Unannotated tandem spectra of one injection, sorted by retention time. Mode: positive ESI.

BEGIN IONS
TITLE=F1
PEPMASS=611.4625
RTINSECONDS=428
87.036 3
108.080 3
117.089 2
207.132 2
224.171 3
283.271 2
447.286 2
485.342 3
609.446 2
611.465 100
END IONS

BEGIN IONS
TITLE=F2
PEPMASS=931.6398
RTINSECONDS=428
99.075 5
175.132 4
215.150 3
505.341 3
738.493 3
912.618 3
929.169 10
929.630 6
929.663 5
931.643 100
END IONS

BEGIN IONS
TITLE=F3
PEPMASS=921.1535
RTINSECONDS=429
99.078 79
175.126 81
215.147 100
244.163 60
273.189 82
331.228 80
447.296 74
563.385 73
679.462 83
737.502 93
END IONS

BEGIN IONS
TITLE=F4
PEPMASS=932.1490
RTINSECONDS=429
101.093 3
186.124 3
389.272 3
679.457 4
795.544 4
853.594 4
929.163 8
929.652 6
930.180 7
932.149 100
END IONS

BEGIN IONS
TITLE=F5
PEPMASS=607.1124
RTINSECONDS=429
115.078 23
117.088 100
137.104 72
175.130 52
195.149 20
233.176 34
283.258 26
291.221 26
529.404 22
604.505 28
END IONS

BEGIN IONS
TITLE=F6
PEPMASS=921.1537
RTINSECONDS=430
101.091 71
175.128 56
186.124 71
215.146 57
244.166 57
273.184 69
302.209 100
331.218 63
795.540 59
917.694 60
END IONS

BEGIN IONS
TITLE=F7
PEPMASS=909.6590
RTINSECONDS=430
87.040 23
117.086 36
157.120 59
166.126 45
175.131 100
204.155 26
233.176 87
262.196 31
291.216 35
320.236 32
END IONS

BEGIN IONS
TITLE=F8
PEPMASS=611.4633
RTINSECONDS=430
117.090 9
166.128 9
175.134 11
195.801 9
206.134 8
283.266 8
313.201 9
529.411 27
608.562 9
611.465 100
END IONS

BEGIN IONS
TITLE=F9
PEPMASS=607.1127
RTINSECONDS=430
87.039 30
99.077 21
108.084 30
117.087 100
137.104 30
175.132 32
233.173 17
529.405 57
530.414 14
599.443 15
END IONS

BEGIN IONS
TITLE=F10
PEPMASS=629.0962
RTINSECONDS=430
99.075 14
155.075 9
247.895 11
291.153 18
328.184 12
425.133 10
447.292 17
500.233 10
503.307 9
629.094 100
END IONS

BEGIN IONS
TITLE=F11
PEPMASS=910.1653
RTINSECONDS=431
99.076 32
108.081 30
117.086 40
137.105 29
175.132 100
233.176 94
262.194 60
291.217 36
320.237 36
349.260 29
END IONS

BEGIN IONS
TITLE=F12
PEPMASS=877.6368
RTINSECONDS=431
217.102 13
262.191 3
398.381 4
409.776 4
460.283 3
776.188 3
873.661 20
874.662 17
875.678 10
877.636 100
END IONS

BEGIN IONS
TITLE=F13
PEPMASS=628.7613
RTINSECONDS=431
99.076 8
117.089 9
133.084 10
176.126 8
195.147 9
233.176 10
267.180 13
283.257 9
290.154 11
628.761 100
END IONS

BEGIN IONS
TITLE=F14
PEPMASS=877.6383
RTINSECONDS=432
117.084 2
196.164 2
217.097 2
233.169 3
398.379 2
515.974 2
873.664 11
874.668 5
875.676 5
877.637 100
END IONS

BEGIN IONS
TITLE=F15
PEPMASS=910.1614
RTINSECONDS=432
101.092 42
108.083 40
117.087 65
137.105 33
166.125 42
175.131 100
195.150 29
233.173 68
291.219 37
320.242 29
END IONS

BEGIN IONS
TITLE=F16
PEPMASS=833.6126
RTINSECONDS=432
289.211 2
408.094 2
613.357 2
829.629 12
830.080 3
830.569 5
830.617 4
830.658 9
831.643 9
833.609 100
END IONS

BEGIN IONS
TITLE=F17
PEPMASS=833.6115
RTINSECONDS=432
252.149 1
397.378 1
398.388 3
829.638 7
829.901 1
830.088 2
830.595 4
830.637 4
831.651 2
833.611 100
END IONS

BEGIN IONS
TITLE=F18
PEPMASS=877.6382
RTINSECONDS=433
204.148 5
217.105 11
217.180 9
282.094 5
545.880 5
873.660 22
874.603 9
874.675 9
875.642 6
877.639 100
END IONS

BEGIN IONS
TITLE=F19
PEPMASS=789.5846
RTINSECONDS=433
115.070 2
157.117 2
175.132 2
196.139 1
235.161 1
505.330 1
785.627 5
786.625 2
787.627 2
789.584 100
END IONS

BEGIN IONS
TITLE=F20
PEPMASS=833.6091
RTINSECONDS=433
398.389 3
415.254 2
769.073 2
803.228 2
829.638 10
830.080 3
830.645 6
831.077 2
831.646 3
833.612 100
END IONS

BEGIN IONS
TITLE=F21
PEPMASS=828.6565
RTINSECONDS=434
159.137 11
177.113 11
243.212 12
265.185 13
371.228 37
397.385 100
398.388 28
415.256 16
824.669 12
828.654 63
END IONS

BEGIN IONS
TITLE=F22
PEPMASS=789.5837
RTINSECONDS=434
115.073 1
117.087 2
195.146 1
397.387 1
398.382 1
505.334 1
785.630 3
786.610 3
787.633 3
789.583 100
END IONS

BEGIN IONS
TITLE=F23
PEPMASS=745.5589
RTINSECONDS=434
117.091 2
159.136 1
166.125 2
176.136 1
221.144 1
367.262 1
398.390 2
742.595 2
743.602 5
745.558 100
END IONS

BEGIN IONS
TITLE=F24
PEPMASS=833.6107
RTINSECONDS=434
108.080 3
291.212 4
399.739 4
737.774 3
829.578 7
829.643 13
830.052 5
830.630 7
831.642 13
833.606 100
END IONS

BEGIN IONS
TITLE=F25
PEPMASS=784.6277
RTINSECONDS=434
108.083 36
115.073 17
117.089 51
159.139 17
291.217 20
327.203 27
371.227 45
397.385 77
398.389 28
784.625 100
END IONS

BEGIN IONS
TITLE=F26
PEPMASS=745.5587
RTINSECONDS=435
115.071 1
117.087 2
137.104 1
175.126 1
327.203 1
397.379 1
741.593 2
742.621 1
743.597 3
745.559 100
END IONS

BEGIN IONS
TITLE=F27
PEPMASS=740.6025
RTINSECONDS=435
117.088 13
161.130 13
175.136 19
186.127 8
233.184 13
258.228 7
327.198 44
397.383 100
398.384 30
740.600 83
END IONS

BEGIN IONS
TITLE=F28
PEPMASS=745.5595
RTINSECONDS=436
108.080 1
159.135 1
166.128 1
175.134 1
233.177 1
398.384 1
399.391 1
742.605 1
743.598 1
745.559 100
END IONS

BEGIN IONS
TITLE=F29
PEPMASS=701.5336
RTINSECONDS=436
108.080 2
115.071 2
117.086 2
175.128 2
309.282 1
349.254 1
618.461 1
621.979 1
699.581 3
701.533 100
END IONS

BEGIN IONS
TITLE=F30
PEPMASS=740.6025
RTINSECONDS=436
117.089 19
133.084 17
135.115 10
159.137 12
175.135 18
327.203 25
397.383 100
398.384 32
433.302 9
740.603 86
END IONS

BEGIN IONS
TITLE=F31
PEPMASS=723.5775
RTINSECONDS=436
133.085 14
327.204 67
397.383 100
398.391 18
495.263 27
551.333 23
607.398 30
608.404 15
663.452 63
664.454 14
END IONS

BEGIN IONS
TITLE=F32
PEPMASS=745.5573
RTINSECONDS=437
117.088 3
175.133 2
195.153 1
233.177 2
398.383 1
701.244 1
741.595 2
742.619 1
743.577 1
745.560 100
END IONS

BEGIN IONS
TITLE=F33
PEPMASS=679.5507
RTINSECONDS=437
177.109 9
203.176 14
283.175 47
284.176 16
337.106 33
365.133 43
366.137 18
397.385 100
398.390 48
399.384 12
END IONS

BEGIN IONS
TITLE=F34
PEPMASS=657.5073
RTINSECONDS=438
83.082 1
117.089 1
179.106 1
195.795 1
261.133 1
291.148 1
405.124 1
655.326 1
655.543 1
657.506 100
END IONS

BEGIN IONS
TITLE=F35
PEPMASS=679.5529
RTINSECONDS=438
123.120 9
161.131 14
177.113 9
283.178 40
284.170 7
337.107 39
365.135 50
366.147 13
397.385 100
398.384 33
END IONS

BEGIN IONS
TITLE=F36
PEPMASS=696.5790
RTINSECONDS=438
109.097 14
175.137 20
239.147 30
283.174 27
397.385 100
398.382 33
678.676 23
693.636 20
694.370 18
694.599 14
END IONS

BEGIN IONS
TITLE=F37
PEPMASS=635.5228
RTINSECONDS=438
175.134 11
201.165 10
239.147 35
240.142 11
283.260 10
289.164 11
397.385 100
398.388 58
399.385 13
633.750 11
END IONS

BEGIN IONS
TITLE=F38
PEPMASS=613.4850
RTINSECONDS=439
108.084 3
217.109 7
224.167 4
349.258 4
386.235 3
447.309 3
610.583 4
611.343 3
611.517 4
613.482 100
END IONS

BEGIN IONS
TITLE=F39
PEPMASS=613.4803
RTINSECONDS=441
115.071 1
117.087 2
149.045 1
185.120 1
283.272 2
345.150 1
538.264 1
610.575 1
611.314 1
613.480 100
END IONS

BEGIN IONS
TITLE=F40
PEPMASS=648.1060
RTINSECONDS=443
117.088 10
137.102 21
328.307 8
337.102 48
338.120 10
481.236 9
641.105 10
645.459 10
645.527 9
648.110 100
END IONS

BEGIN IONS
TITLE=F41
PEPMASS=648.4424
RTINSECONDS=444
108.082 7
175.134 11
215.144 9
234.172 6
331.229 6
337.105 51
338.103 11
525.334 6
587.551 6
648.440 100
END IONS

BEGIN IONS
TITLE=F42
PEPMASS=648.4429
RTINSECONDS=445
184.986 8
204.089 8
233.169 9
273.176 8
337.067 8
337.105 91
338.117 19
587.544 10
646.293 8
648.441 100
END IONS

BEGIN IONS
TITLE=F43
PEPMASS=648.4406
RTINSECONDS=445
189.004 6
319.178 13
337.105 80
338.107 10
380.249 7
584.398 7
623.539 7
645.493 9
646.445 7
648.439 100
END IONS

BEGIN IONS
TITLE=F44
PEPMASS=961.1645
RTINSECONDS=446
165.028 2
217.119 5
248.996 2
479.225 3
737.493 4
854.579 3
958.685 3
958.774 3
959.634 7
961.169 100
END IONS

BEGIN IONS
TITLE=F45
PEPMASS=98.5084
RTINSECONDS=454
77.992 11
86.004 3
87.000 100
87.998 6
88.930 4
88.996 9
89.959 3
90.944 11
96.006 72
97.008 8
END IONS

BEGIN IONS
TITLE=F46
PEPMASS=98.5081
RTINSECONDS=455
77.994 40
87.000 100
87.102 5
88.000 8
90.941 19
92.999 7
96.005 91
97.007 20
END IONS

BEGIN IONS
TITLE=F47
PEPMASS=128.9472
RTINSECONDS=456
78.988 10
86.950 10
88.973 8
90.943 9
96.934 8
102.005 10
107.948 9
114.965 7
120.020 20
128.946 100
END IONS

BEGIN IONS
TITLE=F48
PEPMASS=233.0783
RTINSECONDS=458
105.029 11
145.953 11
165.000 8
174.049 9
189.045 9
190.931 8
192.982 10
209.064 9
227.967 16
233.080 100
END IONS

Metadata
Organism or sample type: Homo sapiens
Mass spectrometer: maXis
This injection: material: skin; clinical group: healthy
Study: DrugMetabolism
Tags: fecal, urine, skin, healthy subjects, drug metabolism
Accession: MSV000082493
